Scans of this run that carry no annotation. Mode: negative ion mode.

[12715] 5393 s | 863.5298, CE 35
	317.396(12)
	333.314(13)
	371.436(25)
	455.518(28)
	499.372(15)
	543.221(12)
	636.367(26)
	667.549(16)
	691.347(22)
	714.073(14)
	779.475(16)
	787.749(17)
	815.183(35)
	817.025(56)
	818.793(32)
	819.642(22)
	820.735(20)
	826.628(24)
	827.437(21)
	844.965(100)
	846.141(25)
	848.577(20)

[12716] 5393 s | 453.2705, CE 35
	174.955(34)
	299.283(5)
	339.170(6)
	355.352(8)
	357.284(5)
	399.227(12)
	407.377(100)
	417.309(18)
	435.101(5)

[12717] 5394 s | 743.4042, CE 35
	341.201(25)
	381.309(37)
	383.098(19)
	412.483(59)
	413.460(31)
	449.456(18)
	462.196(53)
	497.563(30)
	501.407(69)
	615.650(14)
	653.956(52)
	655.780(44)
	659.100(26)
	675.222(25)
	688.526(42)
	696.862(81)
	699.219(100)
	707.330(55)
	721.121(49)
	723.755(17)
	725.294(59)
	726.333(64)

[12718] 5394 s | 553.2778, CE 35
	179.934(8)
	181.081(100)
	207.190(14)
	220.902(11)
	257.158(8)
	371.167(69)
	434.089(15)
	453.122(19)
	457.223(11)
	462.983(16)
	472.367(10)
	474.033(9)
	489.238(14)
	492.481(9)
	493.345(12)
	507.410(30)
	509.314(20)
	517.028(12)
	518.142(13)
	524.467(13)
	535.235(64)
	536.312(25)

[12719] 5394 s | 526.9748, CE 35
	272.789(6)
	288.032(7)
	418.370(8)
	438.887(17)
	443.047(73)
	454.865(9)
	463.076(100)
	464.521(4)
	466.455(7)
	479.295(5)
	483.522(23)
	484.518(11)
	492.483(12)
	508.510(24)
	509.390(90)
	510.682(4)

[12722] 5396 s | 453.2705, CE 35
	174.984(22)
	299.281(5)
	355.291(5)
	399.192(10)
	407.408(100)
	417.128(13)
	435.040(6)

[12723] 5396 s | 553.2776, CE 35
	181.174(84)
	221.810(16)
	322.299(15)
	371.097(22)
	423.338(79)
	436.885(16)
	457.487(18)
	468.263(18)
	473.688(19)
	491.247(12)
	493.439(78)
	499.326(12)
	505.447(17)
	507.521(45)
	508.360(35)
	509.405(67)
	517.341(22)
	525.347(36)
	534.713(24)
	535.515(100)
	536.463(28)
	539.085(13)

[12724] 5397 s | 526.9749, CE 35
	299.259(6)
	324.220(5)
	443.076(90)
	449.531(7)
	453.221(6)
	463.106(100)
	466.431(5)
	482.656(14)
	485.207(5)
	489.137(6)
	499.744(10)
	508.473(12)
	509.480(28)
	510.296(8)
	511.065(6)

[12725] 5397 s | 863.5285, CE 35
	250.126(20)
	330.079(15)
	498.531(14)
	527.915(6)
	556.618(5)
	607.411(10)
	642.294(43)
	704.711(6)
	711.119(12)
	714.332(8)
	729.204(28)
	747.584(21)
	764.342(15)
	797.119(14)
	802.748(8)
	804.764(11)
	818.228(12)
	820.562(6)
	828.472(37)
	846.229(100)

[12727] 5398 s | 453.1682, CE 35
	175.046(17)
	355.266(4)
	399.263(10)
	407.355(100)
	417.273(11)
	434.878(5)

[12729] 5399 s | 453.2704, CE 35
	175.064(12)
	399.266(5)
	407.422(100)
	417.091(6)
	435.131(5)

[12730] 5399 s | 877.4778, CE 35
	292.267(31)
	353.109(34)
	413.396(84)
	528.376(59)
	546.471(69)
	583.489(76)
	626.304(61)
	670.720(45)
	705.617(36)
	771.456(52)
	787.617(64)
	793.141(65)
	813.004(100)
	820.082(63)
	831.111(50)
	833.021(82)
	833.633(83)
	841.508(54)
	842.794(46)
	851.555(38)
	859.834(35)
	862.983(43)

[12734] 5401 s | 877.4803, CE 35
	367.263(35)
	403.394(32)
	407.479(24)
	463.712(24)
	472.330(26)
	504.321(58)
	569.366(25)
	579.487(25)
	659.051(32)
	695.057(48)
	772.424(66)
	797.149(39)
	812.765(93)
	816.281(31)
	829.858(36)
	831.242(100)
	833.716(57)
	840.295(42)
	844.882(24)
	846.426(43)
	855.317(66)
	858.468(53)

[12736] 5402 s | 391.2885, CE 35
	261.075(4)
	327.259(18)
	345.174(100)
	346.759(8)
	349.153(4)
	373.258(44)
	374.238(7)
	375.378(13)

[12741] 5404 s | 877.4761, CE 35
	422.056(10)
	459.445(9)
	541.795(16)
	545.321(8)
	671.490(31)
	686.270(16)
	712.384(9)
	725.410(13)
	733.549(13)
	757.255(19)
	774.142(28)
	808.891(20)
	813.166(53)
	815.857(30)
	831.515(100)
	839.400(32)
	840.844(34)
	854.816(62)
	855.895(12)
	858.658(10)
	859.766(17)
	861.248(25)

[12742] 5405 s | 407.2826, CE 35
	343.320(8)
	389.356(100)

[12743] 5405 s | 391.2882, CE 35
	299.253(10)
	316.888(4)
	327.388(24)
	337.176(12)
	345.339(100)
	347.178(29)
	373.303(85)
	374.382(11)

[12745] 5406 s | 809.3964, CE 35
	309.214(58)
	340.990(14)
	345.162(20)
	347.224(12)
	453.541(12)
	460.126(11)
	471.248(23)
	495.191(15)
	498.139(13)
	533.316(13)
	625.082(16)
	635.541(17)
	681.639(20)
	712.759(34)
	713.484(10)
	731.495(23)
	757.304(21)
	762.864(38)
	765.456(30)
	773.230(21)
	790.542(70)
	791.487(100)

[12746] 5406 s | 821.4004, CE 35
	478.875(23)
	489.582(22)
	505.478(33)
	507.555(40)
	519.202(35)
	523.373(24)
	539.025(34)
	549.137(81)
	555.164(29)
	579.278(47)
	581.507(23)
	605.297(38)
	623.365(28)
	625.248(32)
	649.423(25)
	667.419(100)
	675.283(21)
	759.228(66)
	776.969(36)
	777.627(93)
	803.206(21)
	804.105(53)

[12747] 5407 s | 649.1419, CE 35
	348.979(9)
	407.186(6)
	463.466(7)
	521.492(11)
	534.655(9)
	541.839(6)
	556.829(6)
	557.510(13)
	563.775(16)
	565.278(13)
	569.683(8)
	581.302(12)
	587.458(8)
	588.279(15)
	594.490(13)
	596.450(6)
	603.525(6)
	604.937(100)
	605.567(61)
	621.828(27)
	626.390(18)
	631.364(36)

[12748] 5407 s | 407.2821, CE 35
	343.334(7)
	389.356(100)

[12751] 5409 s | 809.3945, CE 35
	257.138(15)
	309.265(26)
	557.426(16)
	593.326(20)
	605.470(17)
	635.364(14)
	671.263(14)
	695.518(16)
	702.880(39)
	713.092(18)
	713.899(28)
	731.504(44)
	746.519(49)
	747.801(44)
	762.194(66)
	762.962(19)
	764.512(100)
	765.561(87)
	766.663(27)
	773.465(36)
	791.330(56)
	791.962(32)

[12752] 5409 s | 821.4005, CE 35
	395.210(17)
	489.424(15)
	505.293(26)
	519.385(29)
	523.263(19)
	545.227(19)
	561.522(17)
	579.245(15)
	587.458(27)
	615.563(25)
	623.408(32)
	625.245(42)
	631.506(24)
	667.454(100)
	673.662(16)
	685.208(20)
	703.554(15)
	715.358(25)
	733.784(15)
	759.409(39)
	777.430(20)
	802.840(27)

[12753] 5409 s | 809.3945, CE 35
	309.206(32)
	451.968(18)
	477.901(17)
	500.800(13)
	511.654(28)
	524.273(29)
	558.738(22)
	585.187(24)
	636.446(17)
	637.660(17)
	725.770(50)
	731.439(53)
	733.307(13)
	747.551(39)
	763.557(58)
	764.518(53)
	765.516(100)
	766.439(19)
	774.503(35)
	791.332(19)
	792.299(58)
	793.446(20)

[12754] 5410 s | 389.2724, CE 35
	327.357(21)
	337.164(8)
	345.321(100)
	347.144(28)
	373.431(74)

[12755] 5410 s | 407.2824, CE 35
	343.372(6)
	389.353(100)

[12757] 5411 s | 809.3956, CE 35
	275.147(38)
	309.072(42)
	403.919(19)
	478.996(29)
	554.123(26)
	581.289(25)
	649.612(19)
	652.664(41)
	664.459(26)
	670.347(36)
	680.663(20)
	688.846(45)
	696.611(64)
	721.716(20)
	739.464(46)
	748.476(36)
	760.096(37)
	763.965(62)
	765.601(100)
	767.273(27)
	791.477(35)
	792.284(80)

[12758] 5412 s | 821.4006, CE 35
	485.444(15)
	487.418(17)
	507.190(17)
	519.512(13)
	543.447(14)
	549.218(39)
	561.431(32)
	579.552(25)
	581.200(49)
	605.139(16)
	623.429(18)
	667.336(100)
	685.614(15)
	715.460(61)
	717.848(16)
	731.016(15)
	759.562(17)
	761.328(27)
	773.340(15)
	775.296(15)
	802.555(13)
	803.294(26)

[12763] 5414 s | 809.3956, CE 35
	309.298(29)
	350.941(17)
	479.453(37)
	566.515(26)
	578.543(19)
	598.233(23)
	636.522(19)
	666.432(25)
	714.698(88)
	720.801(37)
	721.811(16)
	728.433(23)
	730.555(16)
	742.787(31)
	748.371(24)
	761.731(23)
	763.262(44)
	764.944(20)
	766.322(43)
	775.333(18)
	791.446(100)
	792.898(23)

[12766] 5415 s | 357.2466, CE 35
	215.114(6)
	229.179(7)
	243.217(5)
	257.138(7)
	271.248(7)
	313.255(8)
	339.258(100)
	341.319(17)

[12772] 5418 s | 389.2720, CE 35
	343.298(5)
	371.333(100)
	372.410(14)
	373.345(14)

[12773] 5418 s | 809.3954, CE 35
	268.994(53)
	415.115(62)
	456.955(16)
	469.265(22)
	478.312(22)
	480.357(18)
	530.102(17)
	553.346(47)
	559.388(43)
	563.330(24)
	580.596(24)
	659.521(22)
	669.899(100)
	683.589(27)
	720.938(51)
	723.378(46)
	737.090(18)
	764.367(41)
	767.519(55)
	775.047(29)
	784.058(23)
	793.740(42)

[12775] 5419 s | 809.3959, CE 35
	276.316(14)
	339.930(32)
	403.705(13)
	436.305(12)
	451.356(12)
	501.695(14)
	503.451(14)
	526.302(15)
	549.049(10)
	552.547(8)
	599.863(16)
	649.902(11)
	691.434(10)
	725.454(8)
	740.008(19)
	756.946(18)
	765.611(14)
	767.497(24)
	775.632(29)
	781.360(9)
	793.467(100)
	795.828(17)

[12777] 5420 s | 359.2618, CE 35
	341.325(100)

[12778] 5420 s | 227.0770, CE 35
	181.092(100)
	183.071(17)
	207.013(82)
	209.159(53)

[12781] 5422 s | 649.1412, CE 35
	389.748(4)
	481.469(5)
	502.270(7)
	510.451(5)
	594.671(6)
	602.893(15)
	605.294(100)
	610.461(7)
	616.503(7)
	617.452(5)
	630.456(9)
	631.150(11)

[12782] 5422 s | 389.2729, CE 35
	343.080(5)
	371.339(100)
	372.328(12)
	373.370(16)

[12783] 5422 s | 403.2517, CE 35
	152.921(5)
	154.875(8)
	209.031(6)
	219.181(7)
	257.325(10)
	271.304(4)
	293.224(4)
	299.258(10)
	313.261(11)
	315.306(6)
	319.015(5)
	331.206(18)
	339.216(58)
	345.413(7)
	357.239(29)
	359.393(32)
	384.736(26)
	385.445(100)

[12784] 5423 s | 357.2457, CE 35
	215.172(5)
	229.239(10)
	257.297(4)
	271.179(10)
	297.267(9)
	315.349(5)
	323.282(6)
	339.255(100)
	341.362(11)

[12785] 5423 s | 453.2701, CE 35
	408.416(100)

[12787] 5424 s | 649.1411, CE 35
	257.166(8)
	300.251(6)
	319.032(7)
	423.490(8)
	473.478(5)
	475.769(5)
	485.593(5)
	523.565(6)
	557.298(5)
	560.335(5)
	565.432(6)
	572.550(6)
	573.595(18)
	584.731(7)
	595.605(21)
	603.013(9)
	605.231(100)
	606.896(8)
	611.510(7)
	613.333(5)
	630.583(20)
	631.655(21)

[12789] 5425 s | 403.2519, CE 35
	151.089(4)
	291.341(5)
	299.311(6)
	303.284(7)
	307.093(9)
	321.321(5)
	339.284(36)
	341.776(5)
	357.049(45)
	358.854(11)
	369.400(11)
	385.221(100)
	386.160(7)
	387.328(45)

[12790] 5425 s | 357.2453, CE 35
	185.116(5)
	187.012(5)
	215.104(8)
	229.258(4)
	243.132(5)
	257.280(8)
	271.243(5)
	273.181(5)
	285.108(6)
	311.228(5)
	313.208(9)
	315.303(4)
	323.343(7)
	339.275(100)
	341.316(18)

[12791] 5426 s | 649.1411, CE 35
	202.021(43)
	503.831(48)
	514.112(100)
	522.330(27)
	529.153(41)
	535.493(77)
	547.241(17)
	549.262(47)
	550.380(85)
	560.600(84)
	566.374(37)
	569.055(38)
	585.823(52)
	603.628(53)
	604.650(61)
	605.598(65)
	606.547(76)
	622.290(34)
	626.804(39)
	631.399(62)
	632.352(20)
	633.149(55)

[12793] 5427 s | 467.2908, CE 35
	269.291(100)
	421.194(5)
	449.357(36)
	450.346(18)

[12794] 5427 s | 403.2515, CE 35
	153.062(7)
	207.035(5)
	209.082(11)
	211.066(5)
	233.023(21)
	243.083(7)
	247.217(4)
	273.221(4)
	301.377(16)
	303.277(6)
	315.127(10)
	323.365(16)
	341.252(6)
	357.127(74)
	359.233(76)
	361.244(9)
	362.357(10)
	367.152(5)
	368.355(8)
	371.381(12)
	375.250(11)
	385.301(100)

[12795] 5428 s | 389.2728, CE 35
	343.049(6)
	371.316(100)
	372.360(13)
	373.352(13)

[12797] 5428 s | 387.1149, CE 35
	339.349(4)
	341.118(100)
	343.243(6)
	351.084(8)
	369.158(22)
	371.332(74)
	372.453(7)

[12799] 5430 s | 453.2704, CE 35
	407.424(100)

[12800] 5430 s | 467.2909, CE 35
	269.293(100)
	421.255(5)
	449.351(42)
	450.439(16)

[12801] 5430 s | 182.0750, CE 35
	70.946(5)
	89.975(14)
	100.976(14)
	102.013(21)
	113.982(8)
	118.866(19)
	119.914(29)
	131.987(16)
	144.069(7)
	149.113(5)
	150.014(6)
	162.016(13)
	164.055(100)

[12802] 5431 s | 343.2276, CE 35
	145.133(5)
	147.021(7)
	297.347(13)
	299.301(32)
	315.373(18)
	325.272(100)
	327.299(9)

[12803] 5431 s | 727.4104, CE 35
	264.104(5)
	269.160(9)
	293.307(5)
	399.195(7)
	453.447(7)
	456.884(5)
	544.135(4)
	583.412(4)
	587.883(7)
	653.386(6)
	681.355(100)
	691.322(14)
	709.311(23)
	718.495(9)

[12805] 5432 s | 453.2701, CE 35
	407.346(100)
	435.194(7)

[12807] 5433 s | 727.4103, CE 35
	279.298(8)
	381.696(11)
	397.357(12)
	429.305(7)
	447.429(19)
	473.242(11)
	495.456(15)
	515.364(8)
	609.717(10)
	640.432(9)
	642.367(8)
	643.257(10)
	651.084(12)
	663.352(13)
	667.669(7)
	677.204(18)
	680.609(25)
	681.290(100)
	683.268(30)
	709.110(17)
	710.557(9)
	712.289(12)

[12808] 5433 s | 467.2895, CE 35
	269.282(100)
	449.324(42)
	450.405(9)

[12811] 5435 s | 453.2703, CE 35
	407.378(100)
	435.077(6)

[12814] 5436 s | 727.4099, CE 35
	242.041(5)
	249.220(18)
	278.998(8)
	291.126(7)
	397.043(11)
	447.442(16)
	456.268(6)
	468.089(20)
	484.145(7)
	493.013(6)
	593.946(5)
	626.672(10)
	651.840(6)
	666.708(7)
	680.858(100)
	681.545(42)
	682.760(14)
	690.589(11)
	709.604(15)
	711.730(5)
	712.673(6)
	721.345(9)

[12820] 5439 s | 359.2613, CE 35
	341.300(100)

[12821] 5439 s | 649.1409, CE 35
	278.891(4)
	320.165(7)
	444.166(9)
	451.201(9)
	465.257(5)
	485.555(7)
	496.354(5)
	511.107(4)
	525.387(5)
	531.416(31)
	546.199(5)
	571.338(17)
	586.162(5)
	594.650(8)
	595.611(23)
	604.072(19)
	606.106(100)
	612.194(8)
	617.657(5)
	631.536(28)
	632.458(10)

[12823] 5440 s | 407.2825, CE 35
	343.337(9)
	389.356(100)

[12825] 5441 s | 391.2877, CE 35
	345.205(100)
	347.261(10)
	371.365(4)
	373.421(38)
	375.375(4)

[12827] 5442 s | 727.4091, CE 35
	243.168(5)
	398.335(7)
	415.887(16)
	454.367(13)
	455.430(4)
	460.310(7)
	501.478(4)
	529.500(10)
	536.585(14)
	552.318(5)
	554.401(11)
	582.362(4)
	625.411(9)
	660.014(7)
	665.870(7)
	681.222(42)
	682.351(100)
	684.633(8)
	709.548(7)
	710.198(20)
	713.642(12)

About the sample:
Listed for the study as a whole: Petroselinum crispum, blank sample
Instrument: LTQ-FT (Thermo Fisher Scientific)
Sample: tissue: root; cultivar: Paramount; treatment: cultivation shelf grown, 15N labeled; organism: Petroselinum crispum
Data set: LC-MS analysis of parsley
